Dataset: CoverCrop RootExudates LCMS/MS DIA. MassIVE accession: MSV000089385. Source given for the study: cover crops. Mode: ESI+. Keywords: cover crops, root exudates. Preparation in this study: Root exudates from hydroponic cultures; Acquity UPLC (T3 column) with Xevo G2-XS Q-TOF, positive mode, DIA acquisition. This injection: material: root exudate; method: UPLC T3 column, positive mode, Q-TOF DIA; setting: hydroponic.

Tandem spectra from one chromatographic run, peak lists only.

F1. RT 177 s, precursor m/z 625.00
84.960	100
350.086	80
387.193	60
91.054	56
77.039	54
120.045	50
65.039	44
293.101	42
279.094	41
70.066	41
393.248	39
79.055	37
80.050	36
158.096	32

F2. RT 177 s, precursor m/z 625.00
350.086	100
120.045	53
393.248	50
497.312	50
279.093	49
201.048	42
84.960	40
91.054	35
293.102	32
147.009	31
387.193	30
366.079	30
121.088	29
112.113	28

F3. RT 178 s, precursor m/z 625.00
350.085	100
120.045	46
497.313	44
393.248	40
279.093	39
84.960	34
201.047	34
91.055	33
317.121	32
121.088	31
112.112	28
366.080	27
147.008	27
388.196	26

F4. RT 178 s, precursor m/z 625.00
350.085	100
120.045	50
317.121	40
279.093	40
393.248	40
201.048	35
84.960	33
147.008	30
91.054	30
121.089	29
497.311	27
366.080	27
388.197	26
120.081	26

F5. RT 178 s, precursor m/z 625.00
350.085	100
120.045	48
317.120	42
393.247	37
147.008	36
366.200	34
279.093	33
201.048	31
84.960	31
121.089	28
91.054	28
366.080	26
112.113	25
283.117	25

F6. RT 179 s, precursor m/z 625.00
350.085	100
120.045	50
317.121	48
279.093	42
147.008	38
366.200	37
393.248	34
388.197	33
121.088	32
201.047	31
84.960	31
91.055	28
269.100	26
160.112	26

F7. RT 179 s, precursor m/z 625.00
350.085	100
120.045	54
317.121	52
147.008	43
121.090	38
281.147	37
279.092	37
393.248	36
388.197	33
601.175	32
84.960	32
366.199	31
201.047	30
91.055	28

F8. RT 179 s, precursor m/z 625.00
350.085	100
317.121	52
120.045	51
601.174	50
147.008	37
425.141	36
388.197	32
366.201	32
393.247	31
279.094	31
121.089	30
281.146	28
91.055	27
269.100	27

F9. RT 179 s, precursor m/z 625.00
350.085	100
601.174	77
425.142	50
120.045	50
317.121	46
147.008	34
269.100	31
279.093	30
388.197	29
393.247	27
121.089	27
201.048	26
333.115	24
366.199	24

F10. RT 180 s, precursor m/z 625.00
350.085	100
601.174	63
120.045	48
425.142	42
317.121	35
269.100	29
393.247	22
147.008	22
279.093	21
333.116	21
121.089	20
148.113	20
366.079	19
91.055	18

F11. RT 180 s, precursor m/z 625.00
350.085	100
120.045	48
601.174	36
317.121	28
425.142	24
269.100	22
121.089	16
393.247	15
148.112	15
279.092	15
333.116	14
351.088	14
366.078	14
91.054	14

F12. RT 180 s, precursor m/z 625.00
350.086	100
120.045	63
65.039	41
84.960	26
317.122	22
93.034	22
77.039	21
91.054	19
269.102	18
80.050	17
79.054	16
148.113	15
351.089	15
601.174	14

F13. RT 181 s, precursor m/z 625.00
350.085	100
120.045	49
317.121	25
188.144	17
269.100	17
351.089	15
393.247	14
148.112	13
366.078	13
279.093	13
121.089	13
160.112	11
91.054	11
185.043	11

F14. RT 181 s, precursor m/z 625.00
350.085	100
120.045	51
317.121	41
188.144	26
393.247	25
319.137	19
366.078	18
148.112	17
121.089	17
160.111	17
279.094	17
269.100	17
159.104	15
185.043	15

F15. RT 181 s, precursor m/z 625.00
350.085	100
317.121	82
120.045	56
188.144	49
366.080	48
393.247	43
319.137	37
148.112	33
121.090	32
330.207	31
159.104	29
279.094	29
160.113	29
201.048	28

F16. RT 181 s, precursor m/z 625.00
317.121	100
366.080	65
393.247	47
330.205	47
350.085	45
188.143	42
319.136	39
120.044	35
279.094	35
305.157	33
148.112	33
80.050	32
185.042	30
121.089	29

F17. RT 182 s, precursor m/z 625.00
317.121	100
366.080	62
330.206	45
393.247	32
319.136	31
305.158	31
80.050	29
188.143	29
397.009	25
185.042	25
148.112	23
279.093	23
260.164	22
160.111	20

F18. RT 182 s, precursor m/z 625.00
317.121	100
366.080	58
330.206	50
305.157	34
80.050	29
319.136	27
188.143	27
393.247	27
185.043	26
397.010	25
148.112	21
155.068	19
260.165	18
159.104	17

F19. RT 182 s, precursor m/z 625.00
317.121	100
330.206	56
366.080	46
305.157	40
188.144	34
393.247	28
319.136	27
106.065	26
80.050	23
77.039	22
185.042	21
148.112	20
159.104	20
155.068	18

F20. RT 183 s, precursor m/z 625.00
317.120	100
330.206	82
305.157	63
188.144	48
106.065	47
393.247	40
77.039	34
319.136	34
366.080	33
148.112	27
298.201	25
159.104	24
79.054	23
160.111	22

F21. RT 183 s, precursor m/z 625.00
330.207	100
305.157	85
317.121	74
106.065	68
77.039	47
188.143	45
393.247	38
319.136	37
79.054	29
148.113	26
124.076	25
298.201	24
159.104	23
160.111	23

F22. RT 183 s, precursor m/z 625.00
330.207	100
305.157	87
106.065	69
77.039	47
317.121	46
393.247	33
79.055	32
319.136	29
188.143	29
124.076	26
148.112	23
331.210	20
279.094	18
160.112	18

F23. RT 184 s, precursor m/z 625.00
305.157	100
330.207	89
106.065	69
77.039	48
317.121	34
79.055	33
124.076	28
393.247	28
319.136	25
148.112	23
188.143	18
331.210	18
120.045	16
279.093	16

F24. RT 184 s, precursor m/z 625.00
305.157	100
330.206	69
106.065	66
77.039	43
79.055	27
317.121	26
124.076	25
393.247	24
319.136	20
148.112	20
331.210	15
279.093	14
306.162	14
358.271	13

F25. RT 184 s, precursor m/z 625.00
305.157	100
106.065	55
330.206	55
77.039	37
79.054	25
317.120	22
393.246	21
124.076	20
148.112	18
319.136	16
358.270	15
306.161	15
279.092	13
451.215	11

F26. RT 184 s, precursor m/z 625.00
305.158	100
106.066	49
330.207	48
77.039	35
79.055	21
124.076	20
393.247	20
317.121	17
148.112	17
319.136	14
306.161	13
279.092	11
358.270	11
451.216	11

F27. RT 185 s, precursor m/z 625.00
305.157	100
106.065	46
330.206	43
77.039	31
79.055	20
124.076	19
317.121	18
393.246	17
148.112	16
306.161	13
319.136	13
138.066	11
451.215	10
130.051	10

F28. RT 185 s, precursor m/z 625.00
305.157	100
106.066	49
77.039	34
330.207	27
79.054	21
317.120	21
124.076	20
138.066	19
393.247	18
148.112	15
306.161	14
130.052	13
319.136	13
195.088	11

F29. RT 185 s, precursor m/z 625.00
305.157	100
106.065	56
77.039	40
138.066	29
317.121	26
79.055	25
124.076	24
393.247	17
195.088	17
148.112	16
330.206	15
130.051	14
306.162	14
319.136	13

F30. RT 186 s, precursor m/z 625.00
305.157	100
106.065	65
138.066	43
77.039	41
317.120	31
79.054	26
124.076	25
195.088	24
393.247	17
148.112	15
319.135	13
130.051	12
306.161	12
495.234	11

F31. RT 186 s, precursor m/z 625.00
305.157	100
106.065	70
138.066	61
77.039	44
195.088	33
317.121	32
79.055	28
124.076	26
393.247	19
495.234	17
148.112	17
319.136	14
306.161	14
110.071	13

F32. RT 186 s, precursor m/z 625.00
305.158	100
138.066	82
106.065	56
195.088	42
77.039	37
317.121	27
79.055	23
124.076	21
495.235	20
393.247	19
110.071	17
148.112	17
319.136	15
333.116	14

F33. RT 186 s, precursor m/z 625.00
305.157	100
138.066	93
195.088	51
106.065	36
77.039	24
393.247	20
110.071	19
333.116	19
317.121	16
148.112	16
79.054	15
319.136	14
124.076	14
495.234	14

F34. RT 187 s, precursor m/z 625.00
305.158	100
138.066	99
195.088	53
333.116	24
393.247	20
110.071	19
106.066	19
148.113	17
77.039	14
319.136	13
306.162	13
79.055	9
275.111	9
317.122	8

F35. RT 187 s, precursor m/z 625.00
138.067	100
305.158	99
195.088	55
393.248	21
333.117	20
110.071	20
148.113	16
319.137	15
306.162	13
106.066	10
77.039	8
139.070	8
275.111	8
451.216	6

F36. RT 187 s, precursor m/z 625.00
305.157	100
138.066	98
195.088	53
319.137	22
393.247	22
110.071	19
148.112	15
333.116	13
306.161	13
139.069	8
358.270	7
330.206	7
279.092	6
123.044	6

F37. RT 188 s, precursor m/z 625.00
305.158	100
138.067	93
195.088	49
319.137	30
393.248	24
110.071	19
148.112	16
306.162	14
261.132	8
330.206	8
139.070	7
358.271	7
279.093	7
301.127	7

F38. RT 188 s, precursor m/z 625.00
305.158	100
138.067	85
195.088	44
319.137	27
393.248	27
110.071	17
148.113	16
306.161	13
261.131	8
330.207	7
139.069	7
121.089	6
188.144	5
279.093	5

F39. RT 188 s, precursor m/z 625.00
305.157	100
138.066	65
195.088	35
393.248	26
319.137	16
148.112	15
110.072	14
306.161	13
330.207	7
139.070	6
394.251	5
123.044	4
121.089	4
261.132	4

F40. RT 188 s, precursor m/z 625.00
305.158	100
138.066	56
195.088	29
393.247	26
148.112	17
306.162	13
110.071	11
319.137	6
330.207	6
394.250	5
139.070	5
474.248	4
123.043	4
305.335	4

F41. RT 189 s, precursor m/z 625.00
305.158	100
138.066	63
195.088	33
393.247	25
148.112	20
306.161	14
110.071	13
330.206	6
139.069	5
394.251	5
123.044	4
474.249	4
305.334	4
188.144	4

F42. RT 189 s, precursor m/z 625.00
305.157	100
138.066	86
195.088	46
393.247	27
148.112	23
110.071	17
306.161	13
139.070	7
330.206	6
123.044	5
474.249	5
394.250	5
196.091	5
188.143	4

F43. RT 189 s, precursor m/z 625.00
138.066	100
305.157	78
195.088	55
393.247	28
148.112	21
110.072	20
306.161	10
139.069	8
474.249	7
123.044	6
196.090	6
394.250	5
315.134	5
188.143	5

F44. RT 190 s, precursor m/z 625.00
138.066	100
195.088	54
305.157	52
393.247	38
148.112	20
110.071	20
474.248	10
315.135	9
139.070	8
394.249	7
306.162	7
123.043	6
196.091	6
371.197	6

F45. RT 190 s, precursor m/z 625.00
138.066	100
393.248	83
195.088	56
305.158	36
474.249	23
110.071	21
148.112	19
394.250	18
315.135	16
371.197	11
456.214	10
411.192	9
380.096	9
121.089	8

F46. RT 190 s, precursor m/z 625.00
393.247	100
138.066	52
474.249	41
195.088	31
394.250	20
315.134	15
305.157	14
371.196	12
380.095	12
110.071	11
475.251	11
228.159	10
121.089	10
148.112	10

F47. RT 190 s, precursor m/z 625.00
393.247	100
474.249	62
138.066	25
394.250	20
371.196	17
380.095	17
475.252	17
195.089	15
228.160	13
296.162	13
315.135	11
279.091	11
206.081	11
121.089	10

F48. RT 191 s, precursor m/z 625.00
393.247	100
474.249	80
206.082	41
371.196	31
380.095	29
174.055	27
106.066	26
296.161	22
475.252	21
163.063	21
394.250	20
228.160	17
488.227	15
150.055	14

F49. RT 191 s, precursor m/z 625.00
206.082	100
393.247	84
474.249	71
174.055	66
106.066	59
371.197	51
380.096	49
163.063	43
488.229	35
296.161	34
107.073	24
150.055	22
279.093	20
91.054	20

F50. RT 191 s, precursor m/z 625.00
206.082	100
174.055	67
106.066	54
163.063	44
371.197	38
380.095	34
393.247	29
296.161	24
488.227	23
474.248	23
107.072	21
150.055	18
207.085	16
146.061	15

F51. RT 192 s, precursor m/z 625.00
206.082	100
174.055	64
106.065	50
163.063	40
371.197	34
380.095	29
107.073	20
296.161	18
150.056	15
207.085	15
146.060	15
488.228	13
393.246	12
91.054	11

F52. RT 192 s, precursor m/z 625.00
206.082	100
174.055	66
106.065	54
163.063	40
371.197	32
380.095	27
107.073	20
146.061	17
296.161	15
207.085	15
150.055	14
91.055	11
162.055	11
112.112	10

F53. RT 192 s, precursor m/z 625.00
206.082	100
174.055	66
106.066	53
163.063	41
371.197	32
380.096	26
107.073	20
146.061	17
150.056	15
207.085	14
296.162	14
91.054	11
162.056	11
112.113	10

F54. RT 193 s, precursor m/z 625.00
206.082	100
174.055	64
106.065	50
163.063	41
371.197	34
380.096	32
296.161	20
107.073	19
146.060	16
150.055	16
207.085	14
91.054	13
112.113	11
162.101	11

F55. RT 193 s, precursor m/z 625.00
206.082	100
174.055	65
106.066	52
380.096	48
371.197	47
296.161	43
163.063	40
162.102	24
150.055	24
107.073	19
162.056	16
91.055	16
146.061	16
207.085	14

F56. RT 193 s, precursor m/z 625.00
296.161	100
206.082	86
380.096	80
371.196	71
174.055	55
162.102	48
106.065	43
163.063	37
150.056	37
91.054	25
162.055	22
470.370	22
135.032	19
380.214	18

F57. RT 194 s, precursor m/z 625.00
296.161	100
380.096	73
371.197	64
162.102	46
206.082	34
150.055	33
174.055	22
91.054	21
470.370	21
106.065	19
328.191	19
135.033	19
162.055	18
380.214	16

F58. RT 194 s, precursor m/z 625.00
296.161	100
380.096	98
371.197	80
162.102	46
150.055	38
91.055	27
328.191	25
162.055	25
135.033	23
470.371	23
392.216	22
206.082	20
393.246	20
95.050	19

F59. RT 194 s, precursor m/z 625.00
380.095	100
371.197	82
296.161	59
150.055	39
162.102	28
392.215	26
91.054	26
162.055	25
135.032	25
328.191	23
309.132	21
95.050	21
312.195	20
372.200	19

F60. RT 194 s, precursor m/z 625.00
380.096	100
371.197	88
150.055	38
296.161	29
162.056	28
312.196	27
135.033	24
91.054	24
392.215	22
309.132	22
393.246	21
95.050	20
112.039	20
372.201	20
